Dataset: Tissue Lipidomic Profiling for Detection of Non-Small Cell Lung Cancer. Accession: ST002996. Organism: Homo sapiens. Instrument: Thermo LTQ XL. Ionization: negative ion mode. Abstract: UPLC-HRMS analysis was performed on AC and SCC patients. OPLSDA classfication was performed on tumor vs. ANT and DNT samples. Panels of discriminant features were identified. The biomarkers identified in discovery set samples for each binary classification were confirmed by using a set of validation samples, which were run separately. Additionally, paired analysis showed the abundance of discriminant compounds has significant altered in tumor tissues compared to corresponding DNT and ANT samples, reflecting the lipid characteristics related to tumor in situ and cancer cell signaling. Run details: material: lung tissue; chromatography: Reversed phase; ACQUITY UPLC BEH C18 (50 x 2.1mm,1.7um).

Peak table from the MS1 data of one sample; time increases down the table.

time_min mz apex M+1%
1.58 844.499 9.7e5 51
1.58 587.348 9.4e5 -
1.62 480.310 1.3e8 26
1.62 217.048 7.4e6 7
1.62 126.904 6.5e6 -
1.62 322.239 4.2e6 19
1.62 339.200 3.0e6 20
1.62 506.325 2.4e6 20
1.62 313.239 2.1e6 22
1.62 881.500 1.9e6 87
1.62 128.009 1.9e6 -
1.62 821.448 1.8e6 -
1.62 265.148 1.7e6 13
1.62 285.243 1.7e6 -
1.62 784.478 1.5e6 34
1.62 293.178 1.4e6 -
1.62 826.491 1.4e6 -
1.62 311.169 1.3e6 23
1.62 981.521 1.3e6 48
1.62 518.339 1.3e6 -
1.62 828.505 1.2e6 49
1.62 816.468 1.2e6 -
1.62 851.509 1.1e6 46
1.62 292.228 1.0e6 -
1.62 129.018 9.7e5 -
1.62 810.494 9.5e5 48
1.62 866.495 9.5e5 82
1.62 965.527 9.4e5 -
1.65 667.534 6.5e6 41
1.65 519.335 4.8e6 28
1.65 712.395 3.9e6 41
1.65 427.287 3.4e6 24
1.65 802.489 2.9e6 -
1.65 666.537 1.6e6 -
1.65 668.369 1.4e6 40
1.65 578.347 1.2e6 36
1.65 471.277 1.1e6 -
1.65 952.532 1.0e6 52
1.65 328.228 1.0e6 27
1.67 786.494 1.8e6 41
1.67 355.322 1.6e6 24
1.69 435.288 2.0e6 -
1.69 833.499 1.8e6 55
1.71 306.244 5.1e6 21
1.71 350.270 5.1e6 21
1.71 420.312 3.1e6 25
1.71 803.510 2.0e6 57
1.71 539.326 1.1e6 -
1.71 612.402 1.1e6 42
1.73 566.345 1.3e6 34
1.76 437.304 9.6e5 -
1.83 464.315 7.4e6 24
1.83 515.349 2.2e6 31
1.86 358.242 1.6e6 23
1.93 552.330 2.6e6 33
1.93 525.310 1.1e6 37
1.95 336.255 8.7e6 23
1.95 603.327 1.3e6 33
1.97 112.984 7.7e6 -
2.05 174.955 9.6e5 -
2.12 112.984 9.0e6 -
2.12 364.286 4.9e6 24
2.14 304.228 2.5e7 22
2.14 580.361 1.5e6 34
2.16 610.388 2.7e6 43
2.16 457.308 1.2e6 32
2.16 931.520 1.2e6 49
2.18 330.244 9.4e6 21
2.18 126.904 5.9e6 -
2.18 217.048 5.4e6 5
2.18 279.089 2.5e6 10
2.18 786.494 1.9e6 44
2.18 341.126 1.4e6 14
2.18 770.498 1.3e6 46
2.18 339.200 1.2e6 17
2.18 833.499 1.1e6 47
2.18 636.404 1.1e6 48
2.18 265.148 1.0e6 14
2.20 477.304 2.7e6 33
2.20 491.320 1.5e6 36
2.22 768.483 2.8e6 45
2.22 394.296 1.2e6 27
2.27 505.336 1.2e6 32
2.29 465.305 3.3e7 31
2.31 647.383 1.1e6 40
2.31 834.551 1.0e6 49
2.33 566.345 1.3e6 -
2.35 350.270 2.8e6 25
2.39 455.319 2.0e6 29
2.39 547.366 1.0e6 30
2.51 594.377 1.3e6 28
2.53 378.302 5.0e6 26
2.53 224.803 9.9e5 -
2.58 479.320 1.0e6 28
2.70 350.270 2.0e6 23
2.70 433.344 1.7e6 29
2.72 112.984 8.8e6 -
2.80 509.331 1.1e6 28
2.84 112.984 9.1e6 -
2.84 364.286 3.3e6 23
2.86 631.358 1.0e6 38
2.88 406.296 2.2e6 26
2.88 673.369 1.1e6 42
2.90 443.248 1.7e6 33
3.07 659.390 2.4e6 35
3.09 392.317 1.3e7 27
3.16 608.393 5.0e6 33
3.16 332.260 3.1e6 25
3.16 493.336 2.1e6 35
3.16 418.333 1.9e6 27
3.16 581.373 1.9e6 38
3.16 634.408 1.1e6 37
3.18 126.904 8.2e6 -
3.18 217.048 7.5e6 6
3.18 371.137 5.9e6 15
3.18 279.089 3.3e6 11
3.18 404.105 2.2e6 17
3.18 377.086 2.1e6 12
3.18 341.126 2.0e6 12
3.18 370.140 1.6e6 -
3.18 244.067 1.3e6 -
3.20 507.352 1.4e6 36
3.20 249.079 9.4e5 13
3.22 815.488 1.1e6 49
3.26 295.065 2.1e6 10
3.33 112.984 9.3e6 -
3.35 378.302 7.3e6 24
3.35 645.374 1.6e6 35
3.35 594.377 1.3e6 40
3.41 865.503 1.5e6 56
3.41 834.551 1.2e6 49
3.49 112.984 8.9e6 -
3.51 406.333 2.0e6 29
3.64 112.984 9.0e6 -
3.77 817.504 4.6e6 52
3.78 392.317 1.7e7 26
3.78 659.390 4.4e6 39
3.86 418.333 2.3e6 28
3.94 420.349 5.3e6 30
3.94 687.421 1.3e6 42
3.97 112.984 8.6e6 -
3.97 743.488 1.2e6 49
3.99 793.503 2.6e6 49
4.12 112.984 7.9e6 -
4.14 769.504 8.6e6 48
4.27 112.984 7.5e6 -
4.27 406.333 2.7e6 29
4.42 819.519 3.8e6 54
4.54 719.535 7.8e6 42
4.59 722.499 6.0e6 41
4.61 1167.702 9.9e5 63
4.69 745.551 8.1e6 45
4.71 748.514 5.3e6 42
4.72 798.530 2.6e6 50
4.83 420.349 9.4e6 29
4.83 687.421 1.3e6 42
4.85 1151.707 1.2e6 62
4.91 775.533 3.4e6 26
4.98 249.078 1.4e6 -
5.02 279.089 1.4e7 -
5.02 699.442 2.2e6 31
5.02 918.565 9.6e5 54
5.05 771.520 2.7e8 48
5.05 745.503 5.4e7 44
5.05 181.071 2.8e7 6
5.05 795.519 2.5e7 46
5.05 881.519 2.3e7 49
5.05 377.086 2.0e7 14
5.05 769.503 1.8e7 44
5.05 371.137 1.6e7 15
5.05 793.503 1.5e7 54
5.05 404.105 1.2e7 15
5.05 781.488 1.1e7 40
5.05 112.984 1.0e7 -
5.05 341.109 9.6e6 13
5.05 387.115 8.3e6 14
5.05 295.065 5.0e6 8
5.05 128.009 4.3e6 -
5.05 341.126 4.0e6 14
5.05 1113.635 3.7e6 75
5.05 244.067 3.6e6 7
5.05 370.140 3.5e6 -
5.05 575.413 3.4e6 27
5.05 806.498 2.9e6 -
5.05 710.477 2.7e6 34
5.05 743.487 2.4e6 59
5.05 531.349 2.4e6 -
5.05 778.515 2.2e6 42
5.05 832.511 1.9e6 -
5.05 455.102 1.7e6 19
5.05 786.508 1.6e6 56
5.05 847.550 1.6e6 -
5.05 907.534 1.6e6 52
5.05 638.408 1.5e6 29
5.05 265.148 1.4e6 -
5.05 235.063 1.3e6 -
5.05 383.353 1.3e6 -
5.05 611.390 1.2e6 -
5.05 227.077 1.2e6 -
5.05 764.524 1.2e6 43
5.05 339.200 1.1e6 -
5.05 925.551 1.1e6 54
5.05 163.060 1.1e6 -
5.05 766.540 1.1e6 41
5.05 340.130 1.0e6 -
5.05 738.508 1.0e6 55
5.09 807.504 1.0e8 45
5.09 217.048 2.4e7 7
5.09 819.519 1.0e7 62
5.09 967.557 3.7e6 -
5.09 733.503 2.6e6 51
5.09 850.561 2.3e6 54
5.09 736.491 1.9e6 51
5.09 944.577 1.8e6 67
5.09 831.503 1.7e6 -
5.09 133.013 1.5e6 -
5.09 994.592 1.4e6 92
5.09 870.540 1.4e6 76
5.09 845.531 1.4e6 47
5.09 901.547 1.1e6 63
5.09 782.534 1.1e6 -
5.09 961.585 1.1e6 64
5.09 195.050 1.1e6 -
5.09 325.184 1.0e6 -
5.09 856.561 1.0e6 -
5.09 1069.623 9.9e5 -
5.09 801.517 9.3e5 55
5.11 999.625 1.0e6 53
5.13 857.520 1.9e8 52
5.13 821.534 1.6e7 54
5.13 824.545 3.1e6 45
5.13 968.575 2.7e6 61
5.13 325.078 2.0e6 13
5.13 953.599 1.3e6 50
5.13 830.546 1.0e6 58
5.14 797.534 3.0e7 54
5.14 191.019 2.6e7 -
5.14 173.008 1.3e7 9
5.14 126.904 1.1e7 -
5.14 129.018 1.8e6 -
5.14 308.984 1.3e6 -
5.14 154.997 1.2e6 -
5.14 993.573 9.7e5 -
5.14 1043.609 9.3e5 -
5.16 759.517 3.1e6 53
5.16 111.007 2.3e6 -
5.16 187.941 1.2e6 -
5.16 265.074 9.9e5 -
5.18 883.535 2.4e7 49
5.18 693.472 2.3e6 38
5.18 733.550 2.2e6 45
5.18 231.931 1.7e6 -
5.18 854.546 1.6e6 54
5.20 1051.615 7.1e6 65
5.20 1007.625 4.7e6 68
5.20 192.022 1.8e6 -
5.24 278.093 3.4e6 -
5.24 280.092 1.5e6 -
5.24 783.500 1.0e6 -
5.27 1077.630 1.3e6 68
5.32 833.520 2.6e7 50
5.32 826.561 3.6e6 46
5.32 719.487 2.2e6 46
5.32 942.562 1.3e6 71
5.32 898.573 1.3e6 49
5.36 381.085 9.7e5 -
5.52 758.499 2.1e6 41
5.54 140.070 1.6e6 -
5.54 736.491 9.5e5 46
5.58 800.545 3.3e6 47
5.64 788.546 2.1e6 50
5.66 745.503 3.8e6 -
5.69 850.561 5.6e6 54
5.80 112.984 4.1e6 -
5.86 859.535 5.4e6 51
5.86 112.984 4.8e6 -
5.89 622.467 2.8e6 38
5.89 554.479 1.7e6 35
5.94 747.567 5.4e7 47
5.94 750.530 3.6e7 44
5.94 773.535 2.4e7 48
5.94 871.534 2.4e6 47
5.94 784.514 2.4e6 51
5.94 797.535 1.2e6 49
5.96 747.518 1.0e7 44
5.96 687.544 1.1e6 51
6.04 906.617 1.5e6 61
6.04 597.485 1.3e6 38
6.04 570.466 1.1e6 -
6.06 648.483 6.2e6 42
6.06 970.594 3.8e6 58
6.06 580.495 3.5e6 40
6.06 746.511 1.9e6 -
6.09 762.505 3.4e6 58
6.09 761.525 3.0e6 -
6.13 826.562 4.0e7 50
6.15 996.609 1.6e6 63
6.18 720.498 4.0e6 50
6.20 978.599 2.7e6 69
6.20 788.521 1.1e6 55
6.22 776.546 2.6e7 47
6.22 852.577 5.3e6 54
6.24 909.550 1.6e6 60
6.30 295.064 1.5e6 11
6.33 112.984 6.7e6 3
6.35 946.593 2.5e6 62
6.39 834.529 6.4e6 -
6.41 802.562 6.7e7 48
6.41 972.608 1.9e6 65
6.45 112.984 5.5e6 -
6.45 993.610 1.7e6 59
6.45 764.547 9.8e5 41
6.47 809.519 9.4e6 -
6.47 1007.625 1.1e6 57
6.54 984.609 1.9e6 57
6.56 835.535 1.6e7 49
6.61 954.599 8.2e6 58
6.61 749.581 2.9e6 46
6.63 885.551 4.7e7 54
6.63 738.509 1.2e7 46
6.65 688.493 1.3e6 47
6.71 764.521 4.9e6 48
6.71 980.614 2.1e6 60
6.74 721.503 3.1e6 -
6.76 568.495 1.8e6 43
6.80 760.514 4.2e6 51
6.82 764.549 9.4e6 46
6.84 810.567 3.4e6 49
6.86 810.529 1.1e7 50
6.88 747.518 1.6e7 40
6.88 828.577 1.1e7 51
6.88 746.514 1.0e7 -
6.95 861.551 1.5e7 52
6.95 714.509 1.2e7 44
6.99 930.598 2.1e6 54
6.99 790.562 2.0e6 49
6.99 772.529 1.4e6 -
7.03 773.534 3.6e6 -
7.06 740.524 7.3e6 52
7.12 191.019 9.2e6 -
7.12 112.984 3.2e6 -
7.16 786.530 9.2e6 48
7.16 812.582 3.1e6 45
7.20 786.567 1.6e6 51
7.22 112.984 3.3e6 -
7.24 838.597 1.9e6 53
7.26 279.089 9.4e5 -
7.28 112.984 3.7e6 -
7.30 140.070 1.2e6 -
7.33 816.577 1.4e6 50
7.35 1107.678 1.2e6 69
7.41 854.592 1.7e6 57
7.47 904.592 1.0e6 59
7.53 722.515 5.3e7 44
7.55 887.566 1.0e7 49
7.55 672.498 1.6e6 43
7.55 788.582 1.3e6 41
7.60 748.529 1.3e7 49
7.60 766.539 1.1e6 -
7.66 112.984 5.9e6 -
7.70 582.511 2.3e7 39
7.78 650.498 1.6e7 42
7.78 599.501 4.2e6 41
7.78 572.482 3.8e6 39
7.80 775.549 2.5e6 -
7.81 778.562 6.7e7 46
7.81 112.984 5.8e6 -
7.83 812.545 1.0e7 49
7.83 948.609 1.2e6 58
7.85 998.625 4.1e6 60
7.87 775.598 3.4e6 48
7.87 774.531 1.9e6 -
7.95 698.514 1.9e7 43
7.97 804.577 3.5e7 48
8.03 112.984 5.8e6 -
8.03 790.538 1.7e6 50
8.03 982.630 1.7e6 59
8.03 766.539 1.1e6 46
8.04 854.592 9.7e6 53
8.06 913.582 9.4e5 57
8.14 974.625 1.1e6 60
8.14 140.070 9.8e5 -
8.28 838.561 2.5e6 49
8.28 140.070 1.0e6 -
8.30 649.514 1.0e6 -
8.33 112.984 7.5e6 3
8.33 140.070 1.1e6 -
8.39 830.593 2.0e7 50
8.39 725.533 2.3e6 27
8.39 837.550 1.3e6 -
8.47 736.529 1.9e6 47
8.47 792.579 1.7e6 43
8.49 295.065 1.9e6 10
8.49 652.514 1.0e6 42
8.55 112.984 6.5e6 -
8.57 584.527 1.7e6 39
8.58 863.566 6.3e6 54
8.58 982.630 1.8e6 63
8.58 932.615 1.5e6 59
8.60 716.524 6.6e6 44
